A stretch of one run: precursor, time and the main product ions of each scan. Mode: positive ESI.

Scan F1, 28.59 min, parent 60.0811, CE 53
strong (>30%): 60.0811
medium (5-30%): 60.0447

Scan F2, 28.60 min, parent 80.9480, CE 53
strong (>30%): 53.9979 54.0343

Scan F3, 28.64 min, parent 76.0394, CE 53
strong (>30%): 58.0654
medium (5-30%): 53.5363 60.0236

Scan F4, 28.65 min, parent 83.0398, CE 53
strong (>30%): 61.6870 79.4360

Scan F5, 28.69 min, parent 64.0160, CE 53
strong (>30%): 59.5710 64.0184

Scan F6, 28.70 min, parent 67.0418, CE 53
strong (>30%): 52.0651 55.4638

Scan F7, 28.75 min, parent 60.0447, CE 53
strong (>30%): 59.8255

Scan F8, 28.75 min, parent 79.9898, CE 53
strong (>30%): 51.9666 62.4326 68.5644 71.3362 71.6763 72.1172

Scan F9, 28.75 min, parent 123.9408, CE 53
strong (>30%): 59.0679 65.0955 77.0914 92.0013 121.1401

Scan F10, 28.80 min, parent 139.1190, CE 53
strong (>30%): 92.1103 121.0401
medium (5-30%): 87.0051 139.1230

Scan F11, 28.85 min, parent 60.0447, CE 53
strong (>30%): 60.0812
medium (5-30%): 60.0448

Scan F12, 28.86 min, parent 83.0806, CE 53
strong (>30%): 54.0231

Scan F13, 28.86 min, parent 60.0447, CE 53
strong (>30%): 51.6493

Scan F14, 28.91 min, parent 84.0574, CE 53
strong (>30%): 53.0026 56.0498
medium (5-30%): 78.9825

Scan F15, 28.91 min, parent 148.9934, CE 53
strong (>30%): 52.8341 53.5595 54.5066 59.2867 64.3473 92.0041 97.0657 113.9951

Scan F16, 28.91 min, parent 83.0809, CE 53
strong (>30%): 55.1532 64.4896 73.5809

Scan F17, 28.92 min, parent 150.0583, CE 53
strong (>30%): 56.0498 61.0110 104.0532 133.0319
medium (5-30%): 92.0006 92.0056

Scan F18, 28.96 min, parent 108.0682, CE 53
strong (>30%): 62.9998 78.0471 92.0026
medium (5-30%): 61.9698 77.0306

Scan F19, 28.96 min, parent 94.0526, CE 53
strong (>30%): 52.0186 92.0023 94.0526

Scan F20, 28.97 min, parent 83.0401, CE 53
strong (>30%): 50.2806 53.9176 70.2613 74.0965

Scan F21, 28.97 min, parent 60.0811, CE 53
strong (>30%): 60.0811
weak (<5%): 56.9779

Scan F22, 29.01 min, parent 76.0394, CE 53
strong (>30%): 58.0654
medium (5-30%): 50.0978 51.7492 54.5136 65.4664

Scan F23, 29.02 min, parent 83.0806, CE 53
strong (>30%): 73.6733

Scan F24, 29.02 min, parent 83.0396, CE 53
strong (>30%): 74.0965
medium (5-30%): 57.0703 61.0287 74.0601

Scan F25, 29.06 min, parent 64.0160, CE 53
strong (>30%): 58.9106 64.0186

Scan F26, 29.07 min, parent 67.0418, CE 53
strong (>30%): 54.0424

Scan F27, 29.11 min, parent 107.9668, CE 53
strong (>30%): 62.9998
medium (5-30%): 54.0496

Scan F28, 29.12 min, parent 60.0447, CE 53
strong (>30%): 58.7998 59.2426

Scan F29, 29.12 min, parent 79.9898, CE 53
strong (>30%): 58.1943 66.4757 76.8981

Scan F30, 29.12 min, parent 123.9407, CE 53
strong (>30%): 77.0912 92.0010
medium (5-30%): 59.0679 63.0874

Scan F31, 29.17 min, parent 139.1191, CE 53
strong (>30%): 92.1103 121.0398

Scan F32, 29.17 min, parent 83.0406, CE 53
strong (>30%): 57.0555 60.9269 81.0978

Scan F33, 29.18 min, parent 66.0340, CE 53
strong (>30%): 66.0341
weak (<5%): 51.0112

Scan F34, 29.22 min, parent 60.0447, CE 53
strong (>30%): 60.0811
medium (5-30%): 60.0447

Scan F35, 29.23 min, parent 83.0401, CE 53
strong (>30%): 50.9629 51.8845 58.0995 59.6994 60.1135 72.6668

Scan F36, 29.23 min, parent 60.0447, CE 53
strong (>30%): 56.8008

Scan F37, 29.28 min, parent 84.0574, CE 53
strong (>30%): 53.0026 56.0498

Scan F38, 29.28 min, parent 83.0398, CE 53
strong (>30%): 83.0603

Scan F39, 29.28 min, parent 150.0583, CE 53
strong (>30%): 56.0498 61.0109 104.0531 106.8548 133.0317

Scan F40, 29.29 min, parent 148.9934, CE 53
strong (>30%): 58.9973 92.0009 101.1000

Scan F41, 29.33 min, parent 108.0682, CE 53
strong (>30%): 63.0000 92.0028

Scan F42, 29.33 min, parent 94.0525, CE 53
strong (>30%): 50.5484 51.5263 52.0186 53.2886 66.8617 77.6846 78.3334 94.0529

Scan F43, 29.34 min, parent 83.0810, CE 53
strong (>30%): 67.4018 79.3468

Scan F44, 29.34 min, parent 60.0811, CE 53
strong (>30%): 60.0811
medium (5-30%): 60.0447

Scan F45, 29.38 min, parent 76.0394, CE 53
strong (>30%): 58.0655
medium (5-30%): 50.4043 50.5116 54.2780

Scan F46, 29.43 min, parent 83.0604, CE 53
strong (>30%): 77.2318 83.0606

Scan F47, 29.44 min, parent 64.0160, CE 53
strong (>30%): 50.8698 52.0798 53.3022 64.0186

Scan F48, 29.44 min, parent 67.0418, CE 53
strong (>30%): 51.0763 65.0924

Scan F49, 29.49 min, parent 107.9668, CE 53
strong (>30%): 62.9997 72.0812 92.0008 99.8591

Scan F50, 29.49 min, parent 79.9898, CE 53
strong (>30%): 51.3463 51.4887 58.6572

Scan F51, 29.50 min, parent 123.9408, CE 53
strong (>30%): 77.0913
medium (5-30%): 59.0678

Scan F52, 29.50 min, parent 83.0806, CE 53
strong (>30%): 54.4677 62.1385 64.5660 66.5447

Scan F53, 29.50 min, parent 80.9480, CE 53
strong (>30%): 53.9979 54.0343

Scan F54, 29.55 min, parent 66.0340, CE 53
strong (>30%): 66.0341
weak (<5%): 65.8400

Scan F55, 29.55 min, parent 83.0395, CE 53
strong (>30%): 60.0925 61.5450 63.4533 65.7472 70.8288 74.4721

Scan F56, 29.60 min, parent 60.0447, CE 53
strong (>30%): 60.0811
medium (5-30%): 60.0447

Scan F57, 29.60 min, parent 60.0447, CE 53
strong (>30%): 53.3297 54.8005

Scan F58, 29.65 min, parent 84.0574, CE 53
strong (>30%): 56.0498
medium (5-30%): 53.0025 54.9583

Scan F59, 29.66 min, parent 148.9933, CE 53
strong (>30%): 58.8450 67.0425 71.9582 77.7046 79.6858 86.7198 121.0777 139.4255

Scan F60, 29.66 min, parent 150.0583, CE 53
strong (>30%): 56.0498 61.0109 104.0527

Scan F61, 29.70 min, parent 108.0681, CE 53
strong (>30%): 62.9998 92.0038

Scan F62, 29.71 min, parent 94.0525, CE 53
strong (>30%): 52.0186 53.0265 92.0004 92.0054 94.0529

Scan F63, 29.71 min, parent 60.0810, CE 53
strong (>30%): 60.0811
medium (5-30%): 60.0447

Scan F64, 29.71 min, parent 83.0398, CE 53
strong (>30%): 54.0008 67.4309 69.7293 71.1300

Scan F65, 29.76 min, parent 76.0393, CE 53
strong (>30%): 58.0657

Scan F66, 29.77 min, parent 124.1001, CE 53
strong (>30%): 77.0913
medium (5-30%): 53.0068 59.0681

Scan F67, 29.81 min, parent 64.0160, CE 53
strong (>30%): 60.7913 64.0185

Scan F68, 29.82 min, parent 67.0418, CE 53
strong (>30%): 50.5503 53.4703

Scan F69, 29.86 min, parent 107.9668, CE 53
strong (>30%): 56.8996 62.9998 92.0026

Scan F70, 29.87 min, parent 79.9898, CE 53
strong (>30%): 58.1393 58.5303 58.5958 59.9558

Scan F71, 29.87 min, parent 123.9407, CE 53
strong (>30%): 75.9670 77.0913 82.9453 92.0023

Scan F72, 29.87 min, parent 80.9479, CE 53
strong (>30%): 53.9979 54.0342

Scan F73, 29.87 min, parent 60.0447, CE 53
strong (>30%): 56.5708

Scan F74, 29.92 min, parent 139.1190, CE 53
strong (>30%): 92.1103 98.0604 121.0398
medium (5-30%): 93.0447

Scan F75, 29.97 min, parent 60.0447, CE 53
strong (>30%): 60.0811
medium (5-30%): 60.0447

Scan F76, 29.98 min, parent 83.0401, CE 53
strong (>30%): 51.8732 59.0494 61.7748 63.0506 63.3722 69.7587 76.2365

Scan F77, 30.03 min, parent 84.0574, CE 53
strong (>30%): 56.0499
medium (5-30%): 69.9964

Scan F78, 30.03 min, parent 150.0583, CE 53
strong (>30%): 56.0498 61.0110 104.0528 139.9957

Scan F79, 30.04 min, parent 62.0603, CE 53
strong (>30%): 62.0603

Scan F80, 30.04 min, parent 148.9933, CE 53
strong (>30%): 62.0836 64.0756 68.0685 75.9546 82.1173 92.0018

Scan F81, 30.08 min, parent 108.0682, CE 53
strong (>30%): 62.9998 75.0966 102.8835

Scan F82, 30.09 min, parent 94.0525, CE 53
strong (>30%): 52.0187 87.8637 94.0524

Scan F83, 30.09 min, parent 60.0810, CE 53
strong (>30%): 60.0811
medium (5-30%): 60.0447

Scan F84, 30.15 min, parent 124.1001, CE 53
strong (>30%): 59.0678 77.0913 101.0102
medium (5-30%): 52.9742

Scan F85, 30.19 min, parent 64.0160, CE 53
strong (>30%): 52.0629 64.0184

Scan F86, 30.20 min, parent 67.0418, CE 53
strong (>30%): 56.2032 59.8125

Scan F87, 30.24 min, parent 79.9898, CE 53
strong (>30%): 50.5850 64.4545

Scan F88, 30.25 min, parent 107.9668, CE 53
strong (>30%): 62.9999
medium (5-30%): 62.0346 71.9662 79.0200

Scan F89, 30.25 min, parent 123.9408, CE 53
strong (>30%): 59.0680 77.0916
medium (5-30%): 54.9053

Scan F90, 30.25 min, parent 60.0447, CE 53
strong (>30%): 51.5119

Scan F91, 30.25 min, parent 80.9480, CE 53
strong (>30%): 53.9979 54.0342
weak (<5%): 71.9897

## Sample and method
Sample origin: Mus musculus
MS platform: Thermo Q Exactive Orbitrap
Material: duodenum intestinal content
Sample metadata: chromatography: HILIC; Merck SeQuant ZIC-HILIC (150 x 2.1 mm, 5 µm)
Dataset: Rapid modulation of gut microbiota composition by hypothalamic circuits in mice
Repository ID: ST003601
